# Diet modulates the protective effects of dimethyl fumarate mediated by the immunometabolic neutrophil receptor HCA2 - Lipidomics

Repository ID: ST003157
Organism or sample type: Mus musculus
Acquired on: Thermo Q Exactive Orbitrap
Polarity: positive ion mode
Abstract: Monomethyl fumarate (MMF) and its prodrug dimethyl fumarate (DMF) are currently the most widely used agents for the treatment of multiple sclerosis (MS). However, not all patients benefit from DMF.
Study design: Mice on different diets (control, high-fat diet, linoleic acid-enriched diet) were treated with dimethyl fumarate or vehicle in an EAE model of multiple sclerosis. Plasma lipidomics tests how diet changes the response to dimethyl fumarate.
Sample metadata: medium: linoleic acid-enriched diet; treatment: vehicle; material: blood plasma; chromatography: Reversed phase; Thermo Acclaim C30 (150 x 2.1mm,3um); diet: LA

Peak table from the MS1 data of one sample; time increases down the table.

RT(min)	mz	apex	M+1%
19.70	1598.350	1.3e7	112
19.70	1624.366	5.9e6	103
19.70	813.636	4.7e6	-
19.70	863.690	4.0e6	65
19.70	840.656	2.0e6	33
19.70	940.796	1.9e6	46
19.70	856.737	1.7e6	53
19.70	1623.350	1.5e6	-
19.70	834.726	1.4e6	57
19.70	1648.364	1.3e6	95
19.70	1366.421	1.1e6	71
19.70	1501.410	1.1e6	-
19.70	891.664	1.1e6	45
19.70	860.742	8.9e5	-
19.70	862.750	8.1e5	-
19.70	1498.405	5.5e5	-
19.70	1027.638	5.3e5	-
19.70	1069.612	5.0e5	-
19.74	970.786	5.6e6	65
19.74	880.717	4.6e6	66
19.74	1650.379	2.5e6	100
19.74	885.673	2.3e6	69
19.74	1674.381	1.2e6	118
19.74	1534.321	9.3e5	97
19.74	1509.310	5.3e5	-
19.74	782.569	3.0e5	-
19.74	784.584	2.7e5	-
19.78	975.741	2.2e6	59
19.78	949.726	1.1e6	-
19.78	835.678	4.1e5	-
19.78	862.698	3.0e5	-
19.82	1700.396	9.6e5	112
19.82	866.779	6.1e5	-
19.82	1135.905	3.8e5	-
19.82	664.457	3.4e5	-
19.87	915.685	1.5e6	64
19.87	892.794	9.9e5	57
19.87	729.637	7.5e5	57
19.87	887.710	6.4e5	-
19.87	919.734	6.1e5	-
19.87	893.721	5.0e5	-
19.87	724.682	4.4e5	-
19.87	1777.433	3.8e5	-
19.87	1803.446	2.8e5	-
19.91	925.725	1.3e7	65
19.91	873.694	1.1e7	61
19.91	811.678	7.0e6	57
19.91	703.621	3.2e6	47
19.91	509.456	3.1e6	36
19.91	563.503	3.1e6	44
19.91	687.568	2.5e6	50
19.91	481.425	2.3e6	39
19.91	1586.352	2.0e6	106
19.91	698.666	1.9e6	43
19.91	535.472	1.8e6	40
19.91	682.613	1.6e6	66
19.91	507.441	1.4e6	38
19.91	663.568	1.4e6	-
19.91	1560.336	1.3e6	105
19.91	888.764	1.1e6	-
19.91	941.701	1.1e6	75
19.91	1490.272	1.0e6	105
19.91	1726.411	9.2e5	129
19.91	481.461	9.1e5	-
19.91	1662.380	8.9e5	126
19.91	589.518	8.8e5	-
19.91	801.637	8.7e5	-
19.91	775.622	7.9e5	-
19.91	889.669	7.7e5	62
19.91	1636.366	6.8e5	136
19.91	1688.399	6.0e5	131
19.91	1540.286	5.8e5	110
19.91	1566.302	5.6e5	80
19.91	1514.273	5.3e5	117
19.91	1464.257	5.0e5	-
19.91	649.519	4.5e5	-
19.91	936.777	3.7e5	-
19.91	1478.277	3.3e5	-
19.91	827.651	3.1e5	-
19.96	537.488	4.4e6	34
19.96	1676.396	2.3e6	103
19.96	865.668	2.1e6	70
19.96	1612.367	2.0e6	106
19.96	890.779	1.9e6	-
19.96	545.456	1.8e6	35
19.96	689.585	1.8e6	47
19.96	882.755	1.7e6	69
19.96	1638.381	1.6e6	94
19.96	1752.427	1.1e6	119
19.96	1516.286	1.1e6	87
19.96	828.716	9.3e5	-
19.96	561.487	8.3e5	48
19.96	886.759	8.2e5	40
19.96	966.813	7.8e5	53
19.96	786.767	5.6e5	-
19.96	958.787	5.5e5	-
19.96	1530.321	4.9e5	-
19.96	962.791	4.8e5	-
19.96	1608.422	4.7e5	-
19.96	1671.445	4.6e5	87
19.96	1489.257	4.5e5	-
19.96	1715.416	4.1e5	-
19.96	838.749	4.1e5	-
19.96	1582.405	4.0e5	-
19.96	826.762	3.6e5	-
19.96	761.587	3.3e5	-
19.96	1123.913	2.4e5	-
20.01	832.739	8.3e6	58
20.01	837.694	3.4e6	58
20.01	996.801	2.7e6	76
20.01	1001.756	1.0e6	67
20.01	1778.442	8.4e5	117
20.01	738.605	5.6e5	-
20.01	888.714	5.2e5	-
20.01	1097.910	4.3e5	-
20.01	1099.914	3.7e5	-
20.05	951.741	1.1e7	65
20.05	915.761	4.1e6	52
20.05	936.823	4.0e6	57
20.05	908.769	2.9e6	67
20.05	878.720	1.8e6	-
20.05	892.688	1.7e6	-
20.05	913.725	1.0e6	-
20.05	1804.457	6.6e5	121
20.05	943.700	6.3e5	-
20.05	1051.906	4.1e5	-
20.10	910.808	5.0e6	61
20.10	1728.428	3.2e6	122
20.10	1754.442	2.7e6	110
20.10	863.710	1.6e6	64
20.10	1781.461	1.4e6	-
20.10	1698.463	5.9e5	-
20.15	1653.398	7.2e6	-
20.15	1678.410	7.1e6	111
20.15	1647.443	5.1e6	115
20.15	1704.421	4.5e6	-
20.15	1627.376	3.2e6	-
20.15	1075.916	2.4e6	60
20.15	571.471	1.3e6	-
20.15	1023.886	1.1e6	-
20.20	794.662	1.3e7	-
20.20	820.675	1.0e7	-
20.20	803.711	8.6e6	75
20.20	777.699	8.4e6	56
20.20	815.654	5.1e6	66
20.20	1673.460	4.7e6	-
20.20	934.782	3.6e6	79
20.20	893.678	3.3e6	-
20.20	1622.432	2.9e6	-
20.20	1049.896	2.0e6	74
20.20	978.758	1.8e6	-
20.20	1619.356	1.7e6	-
20.20	977.756	1.5e6	-
20.24	858.752	9.7e6	56
20.24	867.669	3.3e6	63
20.24	493.425	3.2e6	-
20.24	894.696	2.0e6	-
20.24	884.652	1.7e6	-
20.24	1644.359	1.7e6	92
20.24	891.782	1.4e6	-
20.24	1593.344	1.4e6	-
20.24	1024.886	1.2e6	-
20.28	1705.429	5.9e6	-
20.28	1699.477	3.8e6	108
20.28	847.842	3.2e6	-
20.28	916.798	2.3e6	71
20.28	439.377	1.7e6	-
20.28	1670.368	1.5e6	124
20.28	1696.387	1.1e6	-
20.33	1701.488	8.3e6	96
20.33	519.440	6.1e6	25
20.33	829.729	5.6e6	76
20.33	1730.437	3.0e6	128
20.33	1725.491	2.7e6	112
20.33	960.799	2.5e6	-
20.33	919.700	2.4e6	-
20.33	1751.505	1.7e6	164
20.37	1706.441	1.2e7	103
20.37	998.816	4.7e6	58
20.37	1756.453	3.5e6	120
20.37	889.723	2.1e6	66
20.37	942.811	2.0e6	55
20.37	868.688	1.9e6	-
20.42	910.784	1.3e7	67
20.42	1782.473	3.9e6	99
20.42	649.518	2.7e6	-
20.42	915.741	2.3e6	65
20.42	1777.519	2.0e6	133
20.42	969.730	1.9e6	-
20.42	943.715	1.7e6	-
20.42	884.840	1.2e6	-
20.42	1099.920	8.7e5	-
20.47	535.472	6.2e6	34
20.47	1809.493	3.8e6	-
20.47	1642.413	3.4e6	99
20.47	1663.479	3.1e6	106
20.47	757.668	2.0e6	70
20.47	590.522	2.0e6	-
20.47	1803.536	1.8e6	115
20.47	1616.399	1.7e6	114
